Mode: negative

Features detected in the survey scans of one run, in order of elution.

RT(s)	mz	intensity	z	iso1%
842	114.935	1.5e1	-	-
842	831.490	9.1e0	-	-
842	113.933	1.5e1	-	-
842	172.866	1.4e1	-	-
842	321.213	7.1e0	-	-
843	216.858	1.9e1	-	-
843	104.934	7.5e0	-	-
843	216.863	1.7e1	-	-
843	697.491	1.6e1	-	-
843	128.930	1.2e1	-	-
844	144.924	4.2e1	-	-
844	174.871	2.4e1	-	-
844	183.867	7.1e0	-	-
844	134.901	1.7e1	-	-
844	486.294	1.4e1	-	-
845	685.485	7.0e1	-	-
845	325.184	1.8e1	-	-
845	711.512	1.6e1	-	-
846	199.857	3.7e1	-	-
846	641.411	1.3e1	-	-
846	485.292	3.5e1	-	-
846	174.867	2.9e1	-	-
846	263.174	1.0e1	-	-
846	183.015	8.1e0	-	-
847	101.934	2.2e1	-	-
847	113.929	1.7e1	-	-
848	117.934	3.6e1	-	-
849	698.509	1.3e1	-	-
849	189.856	1.2e1	-	-
849	823.461	1.0e1	-	-
850	201.858	1.4e1	-	-
851	112.988	2.4e1	-	-
851	101.931	1.7e1	-	-
851	707.471	6.4e1	-	-
851	485.292	3.2e1	-	-
851	134.898	2.2e1	-	-
851	216.857	1.8e1	-	-
851	818.500	8.1e0	-	-
852	118.928	1.5e1	-	-
852	172.870	9.0e0	-	-
852	183.861	1.1e1	-	-
854	272.797	1.6e1	-	-
855	816.526	2.5e1	-	-
855	113.932	2.1e1	-	-
855	741.479	2.0e1	-	-
856	641.429	1.1e1	-	-
856	113.924	1.8e1	-	-
856	127.934	1.2e1	-	-
856	176.863	7.1e0	-	-
857	485.288	4.1e1	-	-
857	118.930	2.1e1	-	-
857	696.412	1.8e1	-	-
858	114.937	2.5e1	-	-
858	711.517	1.1e1	-	-
858	201.865	1.1e1	-	-
859	199.855	4.6e1	-	-
859	174.867	2.0e1	-	-
859	197.864	1.0e1	-	-
860	837.489	5.0e1	-	-
860	137.014	1.8e1	-	-
861	112.986	2.1e1	-	-
861	136.896	1.0e1	-	-
861	113.931	1.4e1	-	-
862	184.873	1.4e1	-	-
862	325.196	3.0e1	-	-
863	451.337	1.9e1	-	-
863	837.476	4.2e1	-	-
863	102.940	2.4e1	-	-
863	679.432	1.0e1	-	-
864	145.934	1.5e1	-	-
864	486.294	1.5e1	-	-
864	713.201	1.3e1	-	-
865	134.899	2.8e1	-	-
865	113.927	2.2e1	-	-
866	837.489	4.6e1	1	58
866	274.796	1.3e1	-	-
866	518.969	9.1e0	-	-
866	654.266	1.6e1	-	-
867	112.988	2.0e1	-	-
867	118.928	1.4e1	-	-
867	117.933	4.4e1	-	-
868	683.502	1.1e1	-	-
870	216.858	1.7e1	-	-
870	447.258	2.3e1	-	-
870	118.932	1.7e1	-	-
870	146.933	1.3e1	-	-
870	136.898	8.1e0	-	-
871	325.185	2.5e1	-	-
871	137.014	1.7e1	-	-
871	114.940	3.1e1	-	-
871	331.126	1.0e1	-	-
872	272.793	1.7e1	-	-
872	329.134	1.5e1	-	-
873	669.505	1.3e1	-	-
873	172.871	1.2e1	-	-
873	176.863	1.1e1	-	-
874	815.513	6.1e1	-	-
874	451.343	2.3e1	-	-
874	174.874	2.2e1	-	-
874	113.930	1.7e1	-	-
